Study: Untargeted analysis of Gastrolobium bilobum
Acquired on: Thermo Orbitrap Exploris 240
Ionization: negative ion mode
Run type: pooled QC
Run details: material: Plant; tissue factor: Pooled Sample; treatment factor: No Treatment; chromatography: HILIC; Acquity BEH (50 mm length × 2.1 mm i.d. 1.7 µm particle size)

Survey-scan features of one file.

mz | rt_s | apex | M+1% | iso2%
252.1088 | 66 | 4.9e4 | - | -
296.9814 | 66 | 3.7e4 | - | -
236.0414 | 66 | 3.3e4 | - | -
145.0507 | 66 | 3.3e4 | - | -
479.2499 | 66 | 4.7e4 | - | -
310.1144 | 66 | 2.6e5 | 14 | -
128.9596 | 66 | 1.4e5 | - | -
233.9726 | 66 | 9.6e4 | - | -
325.1504 | 66 | 7.3e4 | - | -
175.0248 | 66 | 4.1e4 | - | -
281.0514 | 67 | 3.9e5 | 9 | -
208.9858 | 67 | 2.2e5 | - | -
240.0878 | 67 | 1.2e5 | - | -
210.9830 | 67 | 8.9e4 | - | -
427.1818 | 67 | 8.5e4 | - | -
352.0341 | 67 | 7.8e4 | - | -
433.1142 | 67 | 4.7e4 | - | -
248.0401 | 67 | 4.4e4 | - | -
201.0649 | 67 | 3.4e4 | - | -
335.0986 | 67 | 3.1e4 | - | -
339.0933 | 67 | 2.7e5 | 14 | -
365.0361 | 67 | 2.2e5 | 11 | -
269.0991 | 67 | 1.7e5 | - | -
238.0582 | 67 | 7.2e4 | - | -
325.0778 | 67 | 4.7e4 | - | -
309.0464 | 67 | 2.3e5 | 14 | -
461.1666 | 67 | 2.1e5 | 30 | -
228.0838 | 67 | 1.7e5 | - | -
383.0468 | 67 | 1.1e5 | - | -
276.0358 | 67 | 3.5e4 | - | -
312.1206 | 67 | 3.3e4 | - | -
377.1090 | 67 | 9.9e4 | - | -
141.0169 | 67 | 6.6e4 | - | -
447.0932 | 67 | 6.3e4 | - | -
234.8323 | 67 | 5.5e4 | - | -
244.9705 | 67 | 5.2e4 | - | -
166.9962 | 67 | 4.9e4 | - | -
309.1191 | 67 | 4.2e4 | - | -
182.9838 | 67 | 4.0e4 | - | -
547.1566 | 67 | 3.5e4 | - | -
294.0466 | 68 | 5.3e4 | - | -
331.9479 | 68 | 4.0e4 | - | -
493.2289 | 68 | 1.3e5 | 25 | -
170.9911 | 68 | 8.9e4 | - | -
331.1035 | 68 | 7.9e4 | - | -
485.1299 | 68 | 4.4e4 | - | -
161.0455 | 68 | 3.8e4 | - | -
313.0414 | 68 | 4.6e5 | 14 | 8
243.9316 | 68 | 3.6e5 | - | -
361.1142 | 68 | 1.9e5 | - | -
292.0311 | 68 | 5.0e4 | - | -
355.0095 | 68 | 3.7e5 | - | -
187.9812 | 68 | 2.9e5 | - | -
143.9914 | 68 | 1.2e5 | - | -
125.9809 | 68 | 7.2e4 | - | -
503.2110 | 68 | 7.0e4 | - | -
207.0146 | 68 | 5.7e4 | - | -
425.1948 | 68 | 5.6e4 | - | -
270.9164 | 68 | 4.8e4 | - | -
218.9238 | 68 | 4.0e4 | - | -
236.0124 | 68 | 3.1e4 | - | -
202.9289 | 69 | 4.1e5 | - | -
452.2138 | 69 | 2.3e5 | 22 | -
158.9391 | 69 | 1.5e5 | - | -
478.1566 | 69 | 1.2e5 | 27 | -
491.2134 | 69 | 6.3e4 | - | -
208.0616 | 69 | 5.6e4 | - | -
203.9552 | 69 | 5.3e4 | - | -
203.9290 | 69 | 4.6e4 | - | -
164.0717 | 69 | 4.6e4 | - | -
257.9476 | 69 | 4.3e4 | - | -
91.0243 | 69 | 4.2e4 | - | -
308.9558 | 69 | 3.8e4 | - | -
243.0119 | 69 | 3.2e4 | - | -
427.1457 | 69 | 4.0e5 | 24 | -
323.1349 | 69 | 1.3e5 | - | -
127.0019 | 69 | 3.5e4 | - | -
217.9708 | 69 | 3.0e4 | - | -
356.0129 | 69 | 4.6e4 | - | -
128.9287 | 69 | 3.5e4 | - | -
160.9623 | 69 | 3.0e4 | - | -
449.2029 | 69 | 8.2e4 | - | -
458.1516 | 69 | 7.5e4 | - | -
441.1612 | 69 | 5.9e4 | - | -
283.0670 | 69 | 5.8e4 | - | -
179.0561 | 69 | 5.0e4 | - | -
244.9321 | 69 | 4.6e4 | - | -
162.9399 | 70 | 6.9e4 | - | -
161.0819 | 70 | 1.3e5 | - | -
551.2710 | 70 | 1.0e5 | - | -
68.0142 | 70 | 7.0e4 | - | -
434.1096 | 70 | 4.4e4 | - | -
293.0491 | 70 | 3.8e4 | - | -
305.0231 | 70 | 3.7e4 | - | -
215.0327 | 70 | 3.2e4 | - | -
227.0565 | 70 | 9.7e4 | - | -
161.9136 | 70 | 8.3e4 | - | -
386.9902 | 70 | 5.3e4 | - | -
197.0428 | 70 | 4.6e4 | - | -
112.0404 | 70 | 4.4e4 | - | -
242.0518 | 71 | 9.6e4 | - | -
489.1977 | 71 | 9.2e4 | - | -
506.1876 | 71 | 6.0e4 | - | -
439.1819 | 71 | 5.2e4 | - | -
568.2613 | 71 | 5.2e4 | - | -
304.0301 | 71 | 4.7e4 | - | -
402.0674 | 71 | 4.5e4 | - | -
231.9432 | 71 | 3.1e4 | - | -
456.1724 | 71 | 2.9e4 | - | -
59.0138 | 71 | 4.3e5 | - | -
255.0189 | 71 | 3.9e5 | - | -
359.1114 | 71 | 1.4e5 | - | -
129.9758 | 71 | 1.3e5 | - | -
201.9970 | 71 | 1.1e5 | - | -
436.0731 | 71 | 5.3e4 | - | -
336.0936 | 71 | 5.1e4 | - | -
360.0549 | 71 | 4.4e5 | 15 | -
210.0408 | 71 | 2.0e5 | 14 | -
288.9295 | 71 | 1.1e5 | - | -
363.9979 | 71 | 9.5e4 | - | -
420.0784 | 71 | 7.3e4 | - | -
345.9872 | 71 | 6.1e4 | - | -
364.0885 | 71 | 5.6e4 | - | -
376.0288 | 71 | 4.9e4 | - | -
157.9009 | 71 | 4.0e4 | - | -
364.1250 | 71 | 3.9e4 | - | -
381.9639 | 71 | 3.5e4 | - | -
150.8896 | 71 | 2.9e4 | - | -
189.0041 | 71 | 2.6e5 | - | -
280.0310 | 71 | 8.0e4 | - | -
229.9010 | 71 | 5.6e4 | - | -
453.1978 | 71 | 5.2e4 | - | -
243.0189 | 71 | 4.9e4 | - | -
188.9497 | 71 | 4.3e4 | - | -
245.9841 | 71 | 4.2e4 | - | -
180.9731 | 71 | 3.7e4 | - | -
410.0515 | 72 | 8.4e4 | - | -
273.9816 | 72 | 5.7e4 | - | -
394.1353 | 72 | 5.1e4 | - | -
187.0976 | 72 | 3.2e4 | - | -
256.9916 | 72 | 3.0e4 | - | -
256.0197 | 72 | 1.4e5 | - | -
265.0201 | 72 | 1.1e5 | - | -
216.9445 | 72 | 5.2e4 | - | -
102.9568 | 72 | 4.7e4 | - | -
381.0312 | 72 | 4.6e4 | - | -
248.9604 | 72 | 3.4e4 | - | -
116.9285 | 72 | 4.5e5 | - | -
293.0127 | 72 | 3.0e5 | 13 | -
327.0933 | 72 | 4.9e4 | - | -
335.0984 | 72 | 3.6e4 | - | -
207.9187 | 72 | 3.2e4 | - | -
87.0087 | 72 | 2.3e5 | - | -
427.1613 | 72 | 1.2e5 | - | -
227.0601 | 72 | 8.5e4 | - | -
230.9979 | 72 | 3.6e4 | - | -
224.0048 | 73 | 3.3e5 | 9 | -
214.9964 | 73 | 2.3e5 | - | -
427.1819 | 73 | 1.2e5 | - | -
245.0069 | 73 | 1.2e5 | - | -
299.9191 | 73 | 5.6e4 | - | -
334.0782 | 73 | 4.9e4 | - | -
307.0174 | 73 | 4.8e4 | - | -
247.0039 | 73 | 4.4e4 | - | -
345.9637 | 73 | 3.8e4 | - | -
362.1093 | 73 | 3.5e4 | - | -
196.9859 | 73 | 3.5e4 | - | -
119.9243 | 73 | 3.1e4 | - | -
495.1690 | 73 | 3.0e4 | - | -
272.0260 | 73 | 2.7e5 | - | -
290.9451 | 73 | 2.1e5 | - | -
205.9942 | 73 | 1.5e5 | - | -
444.1721 | 73 | 1.4e5 | - | -
216.9935 | 73 | 9.0e4 | - | -
465.1444 | 73 | 6.7e4 | - | -
417.1532 | 73 | 5.5e4 | - | -
136.8630 | 73 | 4.0e4 | - | -
379.0997 | 73 | 3.3e4 | - | -
316.9093 | 73 | 3.3e4 | - | -
172.8304 | 73 | 2.8e4 | - | -
353.1090 | 73 | 4.4e5 | 16 | -
168.0666 | 73 | 9.7e4 | - | -
323.0234 | 73 | 8.7e4 | - | -
275.0020 | 73 | 8.6e4 | - | -
343.0093 | 73 | 6.5e4 | - | -
224.0840 | 73 | 5.4e4 | - | -
310.0500 | 73 | 3.8e4 | - | -
100.0041 | 73 | 3.6e4 | - | -
370.0991 | 74 | 2.2e5 | 15 | -
343.0801 | 74 | 7.5e4 | - | -
115.0037 | 74 | 6.3e4 | - | -
360.0937 | 74 | 4.7e4 | - | -
253.0314 | 74 | 4.3e4 | - | -
297.1191 | 74 | 4.0e5 | 19 | -
423.1792 | 74 | 2.1e5 | 22 | 27
501.1954 | 74 | 7.8e4 | - | -
355.1583 | 74 | 6.4e4 | - | -
252.0752 | 74 | 5.6e4 | - | -
197.9632 | 74 | 5.3e4 | - | -
235.0824 | 74 | 4.2e4 | - | -
168.9894 | 74 | 4.1e4 | - | -
289.0873 | 74 | 3.8e4 | - | -
163.0612 | 74 | 3.5e4 | - | -
255.0111 | 74 | 3.3e4 | - | -
175.0248 | 74 | 3.0e4 | - | -
480.1225 | 74 | 3.0e4 | - | -
216.8537 | 74 | 2.9e4 | - | -
390.8702 | 74 | 2.9e4 | - | -
461.1664 | 74 | 2.7e5 | - | -
161.0092 | 74 | 2.2e5 | - | -
248.9219 | 74 | 1.7e5 | - | -
491.2131 | 74 | 9.8e4 | - | -
395.1196 | 74 | 8.7e4 | - | -
201.9062 | 74 | 8.2e4 | - | -
383.1898 | 74 | 5.9e4 | - | -
124.9840 | 74 | 5.6e4 | - | -
467.2134 | 74 | 5.4e4 | - | -
308.9558 | 74 | 3.7e4 | - | -
251.0771 | 74 | 3.6e4 | - | -
355.1248 | 74 | 3.4e4 | - | -
478.1566 | 74 | 3.2e5 | 27 | -
314.1094 | 74 | 2.3e5 | - | -
339.1296 | 74 | 1.8e5 | 20 | -
475.2176 | 74 | 1.8e5 | 20 | -
451.1376 | 74 | 1.2e5 | - | -
287.0902 | 74 | 1.1e5 | - | -
119.9470 | 74 | 1.1e5 | - | -
249.0251 | 74 | 9.8e4 | - | -
503.1771 | 74 | 9.6e4 | - | -
250.0027 | 74 | 6.5e4 | - | -
189.8581 | 74 | 5.5e4 | - | -
167.8367 | 74 | 5.2e4 | - | -
453.1347 | 74 | 4.7e4 | - | -
495.1472 | 74 | 4.4e4 | - | -
190.0357 | 74 | 3.6e4 | - | -
458.1878 | 74 | 3.2e4 | - | -
271.0046 | 75 | 9.9e4 | - | -
134.8653 | 75 | 9.1e4 | - | -
187.9602 | 75 | 7.8e4 | - | -
365.1065 | 75 | 6.5e4 | - | -
162.8390 | 75 | 5.9e4 | - | -
331.0784 | 75 | 4.6e4 | - | -
170.8332 | 75 | 4.2e4 | - | -
519.1723 | 75 | 3.3e4 | - | -
337.0189 | 75 | 3.2e4 | - | -
332.9815 | 75 | 2.9e4 | - | -
175.9812 | 75 | 2.9e4 | - | -
492.1721 | 75 | 2.7e5 | 35 | -
311.1348 | 75 | 1.4e5 | - | -
297.0465 | 75 | 1.2e5 | - | -
132.8679 | 75 | 9.5e4 | - | -
171.9469 | 75 | 9.4e4 | - | -
231.0146 | 75 | 8.4e4 | - | -
169.8341 | 75 | 6.6e4 | - | -
328.1252 | 75 | 6.4e4 | - | -
160.8421 | 75 | 6.1e4 | - | -
222.9836 | 75 | 5.1e4 | - | -
121.9440 | 75 | 4.5e4 | - | -
293.1763 | 75 | 3.9e4 | - | -
307.0052 | 75 | 3.3e4 | - | -
295.9241 | 75 | 3.2e4 | - | -
132.9001 | 75 | 3.1e4 | - | -
464.1761 | 75 | 3.1e4 | - | -
475.1822 | 75 | 4.1e5 | 28 | -
197.0067 | 75 | 3.8e5 | 13 | -
171.9864 | 75 | 3.7e5 | - | -
154.9962 | 75 | 2.7e5 | - | -
142.9442 | 75 | 2.4e5 | - | -
227.9367 | 75 | 2.2e5 | - | -
136.8916 | 75 | 1.7e5 | - | -
212.9802 | 75 | 1.5e5 | - | -
517.1925 | 75 | 1.4e5 | 32 | -
187.9337 | 75 | 1.3e5 | - | -
465.1533 | 75 | 1.2e5 | - | -
259.9630 | 75 | 1.2e5 | - | -
187.8610 | 75 | 9.7e4 | - | -
184.9395 | 75 | 7.6e4 | - | -
264.9941 | 75 | 6.4e4 | - | -
353.1454 | 75 | 6.3e4 | - | -
467.1506 | 75 | 5.4e4 | - | -
213.0016 | 75 | 5.3e4 | - | -
281.9842 | 75 | 4.6e4 | - | -
188.9327 | 75 | 4.2e4 | - | -
143.9443 | 75 | 4.0e4 | - | -
212.9109 | 75 | 3.8e4 | - | -
144.9674 | 75 | 9.1e4 | - | -
215.9367 | 75 | 8.0e4 | - | -
170.9702 | 75 | 6.7e4 | - | -
265.0831 | 75 | 6.1e4 | - | -
362.8754 | 75 | 4.8e4 | - | -
301.1061 | 75 | 4.5e4 | - | -
278.0518 | 75 | 4.1e4 | - | -
202.0727 | 75 | 3.7e4 | - | -
214.8800 | 75 | 3.6e4 | - | -
225.0435 | 75 | 3.3e4 | - | -
229.9443 | 75 | 3.3e4 | - | -
143.9521 | 75 | 3.0e4 | - | -
177.0629 | 76 | 1.3e5 | - | -
333.1456 | 76 | 1.1e5 | - | -
267.0833 | 76 | 8.5e4 | - | -
308.1253 | 76 | 7.1e4 | - | -
391.1149 | 76 | 7.0e4 | - | -
273.9423 | 76 | 6.2e4 | - | -
219.0737 | 76 | 4.6e4 | - | -
245.1295 | 76 | 3.6e5 | 16 | -
186.0560 | 76 | 3.6e5 | 18 | -
291.1351 | 76 | 2.6e5 | 18 | -
202.0179 | 76 | 6.2e4 | - | -
221.9029 | 76 | 4.9e4 | - | -
455.1774 | 76 | 4.2e4 | - | -
152.0347 | 76 | 3.4e4 | - | -
203.0925 | 76 | 3.0e4 | - | -
465.1179 | 76 | 3.0e4 | - | -
253.0929 | 76 | 1.7e5 | - | -
489.1613 | 76 | 1.5e5 | 35 | -
341.0850 | 76 | 7.2e4 | - | -
492.1365 | 76 | 6.8e4 | - | -
237.0082 | 76 | 6.5e4 | - | -
475.1460 | 76 | 6.3e4 | - | -
341.1454 | 76 | 5.0e4 | - | -
425.1671 | 76 | 2.9e4 | - | -
210.9829 | 77 | 9.9e4 | - | -
171.0663 | 77 | 9.2e4 | - | -
239.0423 | 77 | 6.2e4 | - | -
337.9597 | 77 | 6.1e4 | - | -
130.0509 | 77 | 5.7e4 | - | -
228.0724 | 77 | 5.7e4 | - | -
165.0227 | 77 | 5.2e4 | - | -
265.0190 | 77 | 4.8e5 | 8 | -
437.1220 | 77 | 3.2e5 | 19 | 28
211.0823 | 77 | 2.6e5 | - | -
165.0768 | 77 | 2.4e5 | - | -
255.0371 | 77 | 2.3e5 | - | -
267.0354 | 77 | 2.0e5 | - | -
266.9464 | 77 | 1.8e5 | - | -
201.0535 | 77 | 9.5e4 | - | -
283.0083 | 77 | 8.4e4 | - | -
515.1382 | 77 | 8.1e4 | - | -
401.1453 | 77 | 7.5e4 | - | -
325.0420 | 77 | 7.1e4 | - | -
453.1977 | 77 | 7.1e4 | - | -
322.0780 | 77 | 5.8e4 | - | -
108.0204 | 77 | 4.8e4 | - | -
505.1565 | 77 | 4.5e4 | - | -
262.9759 | 77 | 3.0e4 | - | -
251.9513 | 77 | 1.5e5 | - | -
296.9566 | 77 | 9.2e4 | - | -
335.0224 | 77 | 7.2e4 | - | -
269.9253 | 77 | 7.2e4 | - | -
248.9572 | 77 | 6.8e4 | - | -
466.1928 | 77 | 5.0e4 | - | -
356.1213 | 77 | 4.8e4 | - | -
114.0308 | 77 | 4.2e5 | - | -
245.0528 | 77 | 2.2e5 | - | -
303.0596 | 77 | 1.9e5 | - | -
152.0233 | 77 | 1.2e5 | - | -
216.0878 | 77 | 5.6e4 | - | -
252.9495 | 77 | 4.2e4 | - | -
194.9886 | 77 | 3.9e4 | - | -
230.9693 | 78 | 6.6e4 | - | -
114.9341 | 78 | 5.9e4 | - | -
163.8973 | 78 | 5.1e4 | - | -
240.9980 | 78 | 1.8e5 | - | -
279.9540 | 78 | 9.2e4 | - | -
561.2176 | 78 | 9.0e4 | - | -
309.0702 | 78 | 8.5e4 | - | -
227.0591 | 78 | 7.7e4 | - | -
321.0266 | 78 | 5.2e4 | - | -
176.0645 | 78 | 4.5e4 | - | -
145.9236 | 78 | 4.5e5 | 11 | 18
403.1738 | 78 | 1.9e5 | - | -
98.9392 | 78 | 1.9e5 | - | -
479.1195 | 78 | 1.9e5 | 28 | -
102.9319 | 78 | 1.2e5 | - | -
117.9287 | 78 | 9.4e4 | - | -
511.0802 | 78 | 8.2e4 | - | -
190.8882 | 78 | 3.1e4 | - | -
103.9371 | 78 | 3.1e4 | - | -
101.9337 | 78 | 4.6e5 | - | -
204.0877 | 78 | 3.7e5 | 11 | -
140.0101 | 78 | 2.6e5 | - | -
185.9261 | 78 | 2.5e5 | - | -
97.0043 | 78 | 2.4e5 | - | -
142.9290 | 78 | 1.9e5 | - | -
463.0881 | 78 | 1.4e5 | - | -
297.9647 | 78 | 1.2e5 | - | -
85.9465 | 78 | 5.8e4 | - | -
83.9310 | 78 | 4.3e4 | - | -
245.9841 | 78 | 3.6e4 | - | -
353.0367 | 79 | 2.9e5 | - | -
473.1246 | 79 | 1.9e5 | - | -
223.0612 | 79 | 1.6e5 | - | -
115.9207 | 79 | 1.4e5 | - | -
362.1318 | 79 | 9.1e4 | - | -
101.9414 | 79 | 6.4e4 | - | -
324.0728 | 79 | 5.2e4 | - | -
130.9365 | 79 | 5.0e4 | - | -
126.9050 | 79 | 4.9e4 | - | -
171.9316 | 79 | 4.5e4 | - | -
235.9262 | 79 | 4.2e4 | - | -
